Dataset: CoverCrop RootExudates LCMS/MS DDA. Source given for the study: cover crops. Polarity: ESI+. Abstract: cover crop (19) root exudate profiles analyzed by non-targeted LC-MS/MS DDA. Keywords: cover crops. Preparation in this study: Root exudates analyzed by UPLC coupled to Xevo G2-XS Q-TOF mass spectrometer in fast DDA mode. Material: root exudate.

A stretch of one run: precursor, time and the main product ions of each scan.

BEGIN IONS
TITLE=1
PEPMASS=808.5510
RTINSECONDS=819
365.3374 999
437.4331 916
727.6989 707
305.2013 666
311.2272 500
506.3419 458
701.4099 437
489.4772 395
208.1726 375
518.9211 375
END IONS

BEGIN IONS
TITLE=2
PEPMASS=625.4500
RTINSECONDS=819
238.1946 999
412.3224 999
281.2392 799
291.2159 650
608.4888 650
325.2917 625
95.0543 550
585.9863 474
190.1296 450
280.2716 450
563.5206 450
END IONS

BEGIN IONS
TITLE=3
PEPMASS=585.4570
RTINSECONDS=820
289.2107 999
197.1938 517
117.0938 465
237.1240 431
133.0810 379
268.1333 362
95.0941 344
568.4296 344
263.1989 327
309.0995 327
END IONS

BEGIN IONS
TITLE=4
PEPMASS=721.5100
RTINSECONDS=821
551.3865 999
127.1166 922
351.3227 692
379.0862 692
257.2095 538
599.5065 538
387.2554 519
712.4210 461
278.2803 442
293.1350 442
448.4554 423
534.3917 404
112.0870 384
274.0023 384
END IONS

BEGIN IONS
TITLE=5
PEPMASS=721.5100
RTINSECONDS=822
721.5192 999
381.2666 71
259.1741 39
327.7781 36
354.1681 35
551.4102 35
381.2839 32
534.3905 32
661.5228 32
533.3803 30
675.4656 27
551.3829 26
659.4764 24
341.1900 23
END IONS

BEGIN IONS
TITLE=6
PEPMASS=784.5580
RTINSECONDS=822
186.1317 999
244.1666 494
186.1220 404
331.2343 396
784.5581 337
215.1432 284
233.1758 284
680.4993 277
118.0996 209
448.3071 202
738.5347 202
187.1295 187
385.0732 187
117.0835 180
END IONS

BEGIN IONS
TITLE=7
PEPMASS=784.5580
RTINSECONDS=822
215.1548 999
186.1207 818
244.1674 639
157.1025 508
563.3799 500
663.4446 448
546.3670 413
448.3237 301
601.2460 284
193.1206 267
751.5631 241
117.0765 232
679.4493 232
59.0483 225
END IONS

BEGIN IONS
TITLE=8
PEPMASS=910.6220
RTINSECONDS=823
910.6159 999
883.5508 114
873.6113 82
108.0879 67
640.0754 60
493.3582 57
END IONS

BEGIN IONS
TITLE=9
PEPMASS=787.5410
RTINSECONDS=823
787.5500 999
549.6974 67
754.5240 60
588.5903 43
722.6646 38
746.9880 35
201.1385 29
721.5743 29
END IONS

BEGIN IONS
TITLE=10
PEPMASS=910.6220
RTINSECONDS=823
910.6230 999
686.6662 75
238.2272 63
585.4309 60
117.0961 54
841.7225 42
275.3037 41
560.9098 39
758.2055 39
662.5156 33
784.0674 33
853.6055 33
END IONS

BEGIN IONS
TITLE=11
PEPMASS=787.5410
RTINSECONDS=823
787.5374 999
593.7216 33
750.8011 32
752.6801 30
584.4438 28
401.1612 25
395.0311 22
702.5376 22
186.1223 21
201.1539 21
327.2344 21
396.7749 21
589.1918 21
601.4221 21
END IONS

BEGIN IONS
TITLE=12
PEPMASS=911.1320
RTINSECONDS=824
433.0984 999
564.2294 956
867.5000 869
418.1649 825
828.9932 825
833.2284 825
847.8077 825
846.5435 782
END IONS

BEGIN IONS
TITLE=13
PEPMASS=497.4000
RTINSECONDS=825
165.0768 999
133.0821 678
89.0640 643
149.0280 607
329.3151 535
167.0785 410
97.0997 357
134.0896 357
456.9560 339
END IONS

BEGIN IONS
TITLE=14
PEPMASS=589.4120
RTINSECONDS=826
556.6916 999
229.0858 884
324.2514 845
252.1544 730
210.1492 692
332.1754 692
554.4106 692
END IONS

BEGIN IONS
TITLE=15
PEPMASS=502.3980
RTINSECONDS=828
295.1732 999
384.3375 401
277.1587 333
307.3079 172
458.3769 130
296.1701 125
135.0758 115
151.1118 99
229.1986 94
282.0556 94
343.1783 94
END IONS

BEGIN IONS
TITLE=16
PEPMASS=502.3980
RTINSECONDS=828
277.1581 999
295.1671 769
295.1808 592
373.1526 518
434.8512 493
296.2001 321
485.3975 309
180.7894 296
457.2589 296
221.0642 247
221.0876 247
251.2489 247
83.0900 222
158.1015 222
END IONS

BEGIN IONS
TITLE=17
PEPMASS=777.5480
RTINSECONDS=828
777.5567 999
483.3681 67
342.0213 42
356.0827 42
759.5732 40
165.0931 38
432.2898 35
443.8692 35
445.1155 33
336.3061 32
499.4450 32
END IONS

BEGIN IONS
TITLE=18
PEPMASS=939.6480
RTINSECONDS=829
939.6350 999
225.1634 234
428.3625 170
563.3693 151
515.4056 139
579.3240 126
765.4932 120
END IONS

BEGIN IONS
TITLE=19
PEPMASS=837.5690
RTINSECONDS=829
837.5670 999
467.3451 279
525.3616 265
683.5130 252
396.1981 204
532.4493 170
237.1805 163
390.1230 156
729.6706 156
673.3997 150
549.4788 122
820.7799 122
END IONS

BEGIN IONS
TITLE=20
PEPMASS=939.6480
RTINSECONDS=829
939.6584 999
523.4691 362
887.9305 339
918.3862 328
838.5161 283
921.7822 271
157.1228 237
502.4095 203
END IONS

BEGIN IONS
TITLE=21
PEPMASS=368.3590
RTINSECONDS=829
88.0774 999
328.0762 763
145.1035 736
211.1052 684
165.0862 657
186.1763 605
238.1293 552
275.9872 552
97.0618 526
327.0691 526
172.1707 500
214.2193 500
102.1017 473
114.0989 473
END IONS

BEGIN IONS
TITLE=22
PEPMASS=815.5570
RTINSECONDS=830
510.4099 999
277.2218 758
356.0776 483
653.4131 465
665.9775 413
503.3304 396
265.1888 362
769.5176 362
281.0509 345
481.3499 345
507.3661 345
774.4662 345
787.5334 345
591.3672 327
END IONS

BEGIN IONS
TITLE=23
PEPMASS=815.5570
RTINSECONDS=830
815.5613 999
291.2415 61
101.1145 37
64.9774 35
414.8074 31
529.1898 31
573.4232 30
313.2356 27
241.1201 25
627.5299 25
782.5490 25
END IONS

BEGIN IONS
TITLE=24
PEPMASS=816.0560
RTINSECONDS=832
816.0569 999
487.3901 33
781.5860 33
616.4995 28
523.9324 20
571.5204 19
137.1031 18
351.3617 18
576.3093 18
428.2319 17
547.3031 17
532.4136 16
END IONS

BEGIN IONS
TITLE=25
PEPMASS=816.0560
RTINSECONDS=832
816.0640 999
368.2070 49
699.8597 35
766.6182 33
587.4875 28
528.3815 24
201.1239 21
681.8549 18
759.5966 18
806.4738 18
END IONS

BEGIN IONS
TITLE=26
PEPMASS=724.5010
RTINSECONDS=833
679.4692 999
623.3999 666
680.4490 654
679.4417 390
623.3776 247
662.4492 232
607.3981 142
631.4843 125
567.3273 113
605.3741 104
656.4199 99
643.5481 87
681.4432 75
681.4705 75
END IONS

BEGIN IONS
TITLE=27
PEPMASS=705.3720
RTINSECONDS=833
492.4115 999
124.0760 845
664.4380 845
658.5074 820
580.9722 640
431.2716 615
607.3908 589
175.0949 538
551.3268 538
253.2219 512
663.4534 512
350.3206 487
405.1679 461
663.4844 461
END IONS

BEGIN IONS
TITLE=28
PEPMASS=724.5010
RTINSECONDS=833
679.4484 999
680.4620 672
623.3884 342
607.4073 147
123.0857 129
661.4424 108
551.3264 105
595.1989 97
567.3346 66
576.3708 63
599.4377 63
159.1434 55
454.1610 55
624.3818 55
END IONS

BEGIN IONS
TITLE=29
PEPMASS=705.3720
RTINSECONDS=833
301.2899 999
274.1934 740
144.0780 703
571.2637 555
342.0190 518
609.4105 518
607.4036 444
232.1084 407
249.8188 370
356.0759 370
422.2292 351
577.5381 351
186.1223 333
430.0906 333
END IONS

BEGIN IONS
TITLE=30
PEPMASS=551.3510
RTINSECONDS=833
551.3525 999
383.1650 780
463.2963 363
296.2025 227
512.2653 209
136.1174 181
345.0558 181
331.1855 172
225.0790 163
455.2010 163
END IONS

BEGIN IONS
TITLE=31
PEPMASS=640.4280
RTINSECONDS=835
640.4209 999
89.0587 203
564.9381 177
123.0453 160
558.3375 160
369.2233 152
END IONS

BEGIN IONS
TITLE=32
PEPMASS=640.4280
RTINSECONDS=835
640.4370 999
552.3563 309
523.8057 140
628.7719 131
596.3083 108
139.1105 103
233.1712 98
239.1903 89
END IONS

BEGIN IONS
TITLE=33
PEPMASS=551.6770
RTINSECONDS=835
510.9355 999
183.2122 909
506.2370 787
126.0634 606
312.1291 606
453.3330 575
END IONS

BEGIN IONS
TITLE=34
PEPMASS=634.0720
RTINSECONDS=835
57.0734 999
277.2253 946
523.3013 631
594.9486 605
173.1474 552
592.8757 526
269.2680 500
536.3391 500
147.1054 473
550.4001 473
589.4568 473
END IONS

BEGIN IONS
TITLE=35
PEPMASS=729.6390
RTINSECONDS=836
729.6301 999
447.2202 250
712.4677 250
101.1233 239
117.0915 239
443.2121 239
196.0983 217
575.5122 196
713.4561 196
END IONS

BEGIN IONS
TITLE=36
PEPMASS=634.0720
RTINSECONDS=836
634.0806 999
480.7969 83
157.1185 62
482.9875 55
609.5132 55
588.4323 48
399.1826 46
588.2977 46
587.5112 42
607.3642 42
617.4907 42
END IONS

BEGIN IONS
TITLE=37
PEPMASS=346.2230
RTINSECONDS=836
302.1942 999
265.1842 795
149.1386 632
173.0204 449
217.1067 428
109.0579 408
110.1117 408
END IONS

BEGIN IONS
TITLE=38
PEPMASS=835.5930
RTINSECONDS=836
835.5919 999
338.7433 76
177.1141 62
429.1137 49
369.2366 47
531.3573 40
506.3443 38
773.5310 36
547.5029 34
601.5125 33
707.3957 33
END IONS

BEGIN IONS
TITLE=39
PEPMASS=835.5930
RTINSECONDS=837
835.5907 999
175.1350 73
754.9545 31
691.9573 26
337.1569 25
506.3560 24
593.1716 23
627.5524 23
139.9204 22
744.6804 22
119.0833 20
780.4954 20
559.9750 19
625.7570 19
END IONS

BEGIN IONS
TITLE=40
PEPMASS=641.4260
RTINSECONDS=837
211.2436 999
360.2730 749
560.4875 428
252.8219 392
280.9587 392
131.0700 375
390.2177 375
175.1304 357
624.5724 357
230.1422 339
384.2962 339
321.2440 321
371.9252 321
415.2513 321
END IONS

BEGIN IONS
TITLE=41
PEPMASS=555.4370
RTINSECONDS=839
89.0673 999
371.2536 794
89.0533 533
371.2240 312
474.4375 312
210.1492 234
372.2252 234
END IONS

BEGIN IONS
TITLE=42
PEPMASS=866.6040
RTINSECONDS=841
866.5967 999
653.7657 183
814.1806 76
449.1835 55
761.6310 55
117.0868 50
778.4940 50
739.3165 48
850.8021 48
175.1328 46
116.1125 44
740.5422 44
781.4799 44
783.4618 44
END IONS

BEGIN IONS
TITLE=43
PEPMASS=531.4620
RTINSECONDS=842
419.3264 999
130.0661 509
489.1090 509
405.3678 470
113.1053 450
117.0896 431
514.3329 392
515.1161 392
115.9649 372
172.1089 372
321.1682 372
367.9192 353
END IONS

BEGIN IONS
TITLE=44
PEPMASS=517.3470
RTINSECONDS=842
147.0720 999
165.1623 771
245.1057 714
303.3016 685
207.0284 571
456.1713 571
239.2061 542
153.0032 514
471.3148 514
473.1229 514
END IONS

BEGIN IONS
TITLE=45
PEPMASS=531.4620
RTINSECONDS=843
295.1668 999
205.1012 912
END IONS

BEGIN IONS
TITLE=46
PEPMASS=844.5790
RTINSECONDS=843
844.5812 999
235.0028 47
494.7303 45
642.3813 44
289.2016 35
495.3234 31
655.8133 28
373.1727 26
513.8167 26
802.5160 26
803.0207 24
827.6031 24
744.9617 23
END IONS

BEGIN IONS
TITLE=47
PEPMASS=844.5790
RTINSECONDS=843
633.0676 999
739.5368 843
736.8173 811
360.3059 780
799.5396 718
827.6209 687
693.9304 656
784.6191 624
837.4855 593
339.1700 562
781.5763 562
789.2559 562
END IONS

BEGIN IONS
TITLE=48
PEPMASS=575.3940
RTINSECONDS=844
575.3904 999
455.2672 547
429.2293 246
149.1290 223
387.2018 223
468.3141 223
100.1150 212
233.1514 201
234.0165 201
292.1317 201
END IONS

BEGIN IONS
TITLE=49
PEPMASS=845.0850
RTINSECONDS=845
845.0781 999
252.1560 50
291.2192 25
669.5057 25
691.6660 25
753.3862 24
732.0605 22
607.2272 21
671.3184 21
189.0825 20
487.3748 20
831.2033 20
369.1290 19
END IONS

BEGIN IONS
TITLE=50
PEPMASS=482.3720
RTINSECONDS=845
441.2930 999
442.2993 156
315.1533 141
283.1929 101
177.1228 96
103.0860 93
437.2163 58
278.1213 53
172.0123 50
201.0828 50
239.1562 50
253.0766 50
287.1867 50
301.2101 50
END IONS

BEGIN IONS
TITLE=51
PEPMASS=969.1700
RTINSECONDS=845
969.1555 999
283.0607 135
718.6011 119
800.8865 114
780.5216 83
391.3100 62
823.6509 54
671.4999 49
924.9317 49
END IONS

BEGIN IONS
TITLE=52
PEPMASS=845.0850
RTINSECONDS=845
845.0807 999
549.3792 29
411.2977 21
369.1210 18
519.4770 17
816.5517 14
829.6298 12
586.5099 11
END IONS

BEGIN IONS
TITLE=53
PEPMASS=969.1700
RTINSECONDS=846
969.1652 999
844.3521 257
87.0495 58
231.1698 58
236.1561 53
952.7844 50
END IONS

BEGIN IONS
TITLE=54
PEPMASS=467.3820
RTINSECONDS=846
133.0872 999
427.1836 674
129.0614 651
177.1159 511
283.2002 511
89.0621 465
386.1768 465
END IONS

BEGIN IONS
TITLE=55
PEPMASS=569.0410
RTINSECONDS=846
175.1315 999
221.1469 930
133.0892 741
399.2028 724
497.3672 500
233.1717 431
177.1167 379
133.0828 362
485.3910 362
89.0598 345
416.3622 345
402.2002 327
END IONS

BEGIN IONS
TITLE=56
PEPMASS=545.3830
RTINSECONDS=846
347.7367 999
124.1470 827
323.1753 689
504.4388 620
511.4354 620
515.4502 620
END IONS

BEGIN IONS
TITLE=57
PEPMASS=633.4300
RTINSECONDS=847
437.7841 999
446.8003 534
527.3638 482
526.2473 362
472.4321 345
592.9700 345
99.0799 327
100.1110 327
END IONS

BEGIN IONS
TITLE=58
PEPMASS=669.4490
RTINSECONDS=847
544.2640 999
623.3786 999
171.1228 813
653.9446 790
357.0746 674
587.9260 511
656.5024 511
445.2678 465
506.3275 465
355.1520 418
470.0898 418
END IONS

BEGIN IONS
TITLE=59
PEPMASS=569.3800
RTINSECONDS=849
371.2337 999
371.2225 715
306.2490 422
438.3892 422
552.5478 387
563.3770 369
438.2794 361
175.0937 351
429.8476 351
438.2910 351
554.8766 351
133.0875 334
516.3441 334
545.8575 334
END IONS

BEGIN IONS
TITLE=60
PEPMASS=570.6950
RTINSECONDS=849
177.1196 999
133.0850 754
219.1056 245
328.0567 245
553.2753 245
284.1913 234
371.2286 214
392.9479 204
371.2497 194
177.1086 183
351.1380 183
END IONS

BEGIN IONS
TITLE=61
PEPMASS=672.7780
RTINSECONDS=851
672.7773 999
627.5090 131
441.3261 102
445.2766 85
245.1160 80
525.3369 60
646.3146 60
347.2816 51
END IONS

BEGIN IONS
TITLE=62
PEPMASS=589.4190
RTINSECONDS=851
589.4277 999
549.4346 77
508.9630 69
433.2917 63
442.0119 63
69.0687 60
150.1376 57
281.2396 57
529.5488 54
END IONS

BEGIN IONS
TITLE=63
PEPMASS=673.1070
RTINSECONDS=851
190.1151 999
266.1702 945
239.1592 500
253.1114 500
631.3208 482
54.9359 357
231.2097 357
413.2885 357
590.2612 357
END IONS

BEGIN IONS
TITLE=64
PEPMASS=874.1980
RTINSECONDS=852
874.1904 999
845.0582 62
429.0603 50
843.6591 50
575.5117 48
595.4436 48
739.7369 48
561.4940 46
223.0659 43
828.5832 43
END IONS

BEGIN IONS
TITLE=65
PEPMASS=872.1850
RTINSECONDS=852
872.1853 999
733.9714 41
682.6841 32
572.8032 22
585.8628 21
870.2615 21
END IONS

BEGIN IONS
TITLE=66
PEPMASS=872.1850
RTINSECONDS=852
872.1904 999
808.9713 78
870.6552 64
186.1267 52
313.2787 37
547.4397 35
447.7787 34
END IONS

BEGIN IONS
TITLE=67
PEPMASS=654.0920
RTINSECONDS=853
654.0943 999
609.6078 346
279.2793 119
441.2810 114
590.3385 114
156.9405 109
280.2661 104
349.7189 99
636.3884 99
637.5108 94
END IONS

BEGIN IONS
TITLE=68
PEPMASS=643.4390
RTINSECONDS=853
634.1030 999
353.2231 777
603.4579 537
369.2706 500
399.2788 481
513.1855 463
165.0997 444
240.8696 444
429.1277 444
603.1014 426
227.1126 389
309.0566 389
428.3494 370
459.2925 370
END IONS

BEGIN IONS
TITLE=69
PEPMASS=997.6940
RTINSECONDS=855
997.6893 999
321.1310 83
371.0952 73
895.4419 73
987.0067 69
END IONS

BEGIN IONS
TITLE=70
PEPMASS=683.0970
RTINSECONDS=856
429.0866 999
245.0756 760
241.0877 717
590.4768 695
221.0969 608
355.0745 608
565.3586 565
590.7235 521
243.1525 413
341.0265 391
END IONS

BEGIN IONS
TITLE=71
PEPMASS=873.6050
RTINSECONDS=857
873.5963 999
711.7424 81
855.6929 52
311.3229 42
141.9116 35
442.1251 33
845.6239 33
622.4518 29
690.5663 29
157.0622 27
769.4785 27
412.3795 26
END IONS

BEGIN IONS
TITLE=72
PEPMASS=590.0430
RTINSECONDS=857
107.0904 999
449.3233 832
193.0807 599
END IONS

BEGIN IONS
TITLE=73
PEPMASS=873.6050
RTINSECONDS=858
873.6027 999
723.8839 67
580.1166 45
762.2684 22
END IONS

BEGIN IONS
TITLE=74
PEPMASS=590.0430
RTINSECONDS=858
489.2919 999
582.8345 842
490.2796 549
281.2739 372
532.3994 372
464.1938 353
END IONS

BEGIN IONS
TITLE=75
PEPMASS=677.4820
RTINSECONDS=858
653.4503 999
458.2421 339
371.1623 243
615.5423 226
415.1949 217
158.0882 208
465.2704 191
224.1510 174
115.0684 156
241.2092 156
493.3250 156
END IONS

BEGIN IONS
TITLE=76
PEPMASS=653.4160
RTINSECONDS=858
533.3521 999
253.2176 666
616.3478 533
403.1926 511
534.3694 488
540.7913 466
460.3117 444
377.0952 422
399.1327 422
641.7732 400
END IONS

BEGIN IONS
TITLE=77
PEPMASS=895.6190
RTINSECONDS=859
895.6232 999
333.0962 161
125.0941 151
590.0612 111
795.5503 101
796.6476 101
755.6642 96
399.1913 90
489.0506 90
END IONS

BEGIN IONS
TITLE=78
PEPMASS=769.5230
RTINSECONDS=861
628.0815 999
570.4395 725
372.2436 568
653.4435 548
243.1500 490
297.2389 431
724.4482 431
570.3815 411
567.4742 392
282.1817 352
283.2481 352
418.2307 352
671.4382 352
END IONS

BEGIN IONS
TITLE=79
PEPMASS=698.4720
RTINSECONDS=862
698.4789 999
311.3069 139
419.2704 104
357.2312 63
81.0365 61
253.0473 61
206.1398 53
457.2712 48
606.3579 48
564.3632 46
617.9485 46
635.0630 46
END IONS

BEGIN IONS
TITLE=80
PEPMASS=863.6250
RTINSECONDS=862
863.6241 999
351.2492 61
652.4133 59
675.4703 50
175.1460 38
780.9473 29
824.0150 29
END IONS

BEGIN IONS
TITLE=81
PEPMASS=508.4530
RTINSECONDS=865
210.1497 999
128.0733 154
128.0664 128
275.2939 82
211.1612 76
101.0654 67
129.0804 58
282.2831 58
82.0631 54
329.1223 52
182.1587 45
100.1114 43
129.0722 43
211.1386 43
END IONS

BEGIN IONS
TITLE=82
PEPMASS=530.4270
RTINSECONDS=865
458.0083 999
135.0821 847
393.4071 847
397.8797 726
513.3878 726
489.3008 636
145.9962 605
277.0903 605
281.1909 605
276.0359 545
295.1727 545
403.8047 545
503.3089 545
END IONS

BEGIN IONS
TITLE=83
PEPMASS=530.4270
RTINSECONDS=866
211.1132 999
281.1980 886
277.1147 808
123.1199 314
510.1434 292
262.9196 280
191.1429 269
281.2070 252
295.2183 236
436.2382 236
83.0847 224
231.1061 224
135.0775 213
139.9188 213
END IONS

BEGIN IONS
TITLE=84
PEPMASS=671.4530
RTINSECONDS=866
186.1326 999
627.2845 492
259.2310 461
379.7338 415
671.4630 369
230.9757 353
505.3380 292
613.5639 292
END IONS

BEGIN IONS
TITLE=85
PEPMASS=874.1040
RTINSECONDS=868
874.1044 999
417.3109 25
845.6277 22
620.4665 20
551.1977 19
377.2936 17
451.7404 16
389.2337 14
706.4240 14
858.2278 14
END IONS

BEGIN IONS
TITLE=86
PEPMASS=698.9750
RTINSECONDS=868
573.1193 999
621.4290 590
277.1741 491
321.1028 459
377.2003 459
553.7573 442
175.1283 377
185.1100 328
461.1548 328
353.2191 295
END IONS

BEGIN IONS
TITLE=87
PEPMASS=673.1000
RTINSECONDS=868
205.0925 999
473.9727 961
521.2183 730
644.9193 730
253.2094 691
451.7069 691
END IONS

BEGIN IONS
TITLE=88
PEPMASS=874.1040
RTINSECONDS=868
874.1053 999
208.1575 17
857.4689 17
559.2861 16
287.1896 14
525.4401 14
END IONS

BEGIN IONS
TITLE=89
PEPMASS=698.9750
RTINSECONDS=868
698.9820 999
133.1042 109
654.5572 90
505.3654 85
117.0923 80
657.9791 69
117.0865 58
506.3332 53
594.9501 50
341.2180 48
382.0283 48
592.0328 48
END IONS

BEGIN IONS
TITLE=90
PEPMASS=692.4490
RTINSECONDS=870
651.5943 999
239.1717 578
685.3267 578
173.1663 421
117.0891 403
269.2076 386
656.5059 368
574.1725 351
575.2246 315
END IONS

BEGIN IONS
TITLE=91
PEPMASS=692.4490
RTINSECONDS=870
650.3259 999
610.9708 705
629.2509 705
317.1440 617
281.1812 588
175.1229 558
249.0356 558
674.6000 558
317.1014 529
674.1125 529
END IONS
